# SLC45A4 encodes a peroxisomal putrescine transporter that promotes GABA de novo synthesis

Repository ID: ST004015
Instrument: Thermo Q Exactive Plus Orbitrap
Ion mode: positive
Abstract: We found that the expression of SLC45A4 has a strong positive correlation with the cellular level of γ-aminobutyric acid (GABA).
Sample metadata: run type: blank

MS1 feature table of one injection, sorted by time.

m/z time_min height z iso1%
339.970 3.18 2.4e4 - -
130.123 3.18 2.4e4 - -
135.080 3.18 2.3e4 - -
112.076 3.18 2.3e4 - -
128.071 3.19 2.4e4 - -
238.987 3.20 3.0e4 - -
198.148 3.20 2.0e4 - -
238.937 3.20 4.6e4 - -
80.948 3.20 2.7e4 - -
155.118 3.20 2.3e4 - -
199.957 3.22 2.9e4 - -
200.164 3.22 2.4e4 - -
300.965 3.22 2.2e4 - -
226.047 3.22 2.2e4 - -
207.078 3.23 3.0e4 - -
246.170 3.23 2.4e4 - -
175.985 3.23 2.2e4 - -
256.984 3.23 2.7e4 - -
384.325 3.23 2.2e4 - -
312.362 3.23 2.1e4 - -
572.934 3.24 2.6e4 - -
282.894 3.25 2.6e4 - -
308.206 3.25 2.4e4 - -
161.096 3.25 2.1e4 - -
331.001 3.25 2.7e4 - -
244.263 3.26 2.6e4 - -
449.336 3.26 2.2e4 - -
159.016 3.27 4.2e4 - -
184.096 3.27 2.4e4 - -
279.093 3.27 2.1e4 - -
289.292 3.27 2.6e4 - -
284.294 3.27 2.2e4 - -
164.115 3.28 2.3e4 - -
254.159 3.28 2.0e4 - -
372.318 3.29 2.2e4 - -
166.107 3.29 2.3e4 - -
445.383 3.29 2.3e4 - -
245.971 3.30 2.3e4 - -
324.237 3.30 2.3e4 - -
180.995 3.30 2.5e4 - -
257.099 3.31 2.3e4 - -
337.983 3.32 2.4e4 - -
298.986 3.32 2.4e4 - -
180.102 3.32 2.1e4 - -
309.282 3.33 3.3e4 - -
294.206 3.33 2.1e4 - -
128.071 3.34 2.5e4 - -
169.122 3.34 2.2e4 - -
97.992 3.34 4.4e4 - -
166.107 3.34 2.2e4 - -
187.192 3.35 2.3e4 - -
316.320 3.35 2.3e4 - -
238.180 3.35 2.7e4 - -
103.087 3.35 2.5e4 - -
445.383 3.35 2.5e4 - -
343.971 3.35 2.1e4 - -
301.949 3.36 2.5e4 - -
312.362 3.36 2.1e4 - -
263.984 3.37 2.8e4 - -
249.169 3.37 2.5e4 - -
232.657 3.37 2.5e4 - -
218.138 3.37 2.3e4 - -
91.055 3.37 2.1e4 - -
109.101 3.37 2.1e4 - -
229.235 3.37 2.7e4 - -
237.944 3.37 2.5e4 - -
239.665 3.38 3.2e4 - -
331.001 3.38 2.5e4 - -
230.175 3.38 2.1e4 - -
144.175 3.39 2.3e4 - -
161.096 3.39 2.0e4 - -
83.050 3.39 2.5e4 - -
200.164 3.39 2.2e4 - -
173.128 3.39 2.1e4 - -
300.965 3.40 2.4e4 - -
423.944 3.40 2.6e4 - -
186.185 3.40 2.5e4 - -
372.318 3.40 2.2e4 - -
569.935 3.40 2.1e4 - -
130.123 3.41 2.3e4 - -
408.285 3.41 2.1e4 - -
312.362 3.42 2.9e4 - -
107.071 3.42 2.9e4 - -
323.189 3.42 2.3e4 - -
307.062 3.42 2.2e4 - -
152.128 3.42 2.1e4 - -
112.087 3.44 2.6e4 - -
227.164 3.44 2.2e4 - -
324.042 3.44 2.2e4 - -
182.138 3.44 2.7e4 - -
247.154 3.44 2.4e4 - -
168.138 3.44 2.2e4 - -
227.183 3.44 2.1e4 - -
177.148 3.45 2.1e4 - -
257.099 3.45 2.1e4 - -
480.978 3.45 2.7e4 - -
184.096 3.45 2.6e4 - -
210.148 3.46 2.2e4 - -
181.982 3.47 2.2e4 - -
278.955 3.47 2.7e4 - -
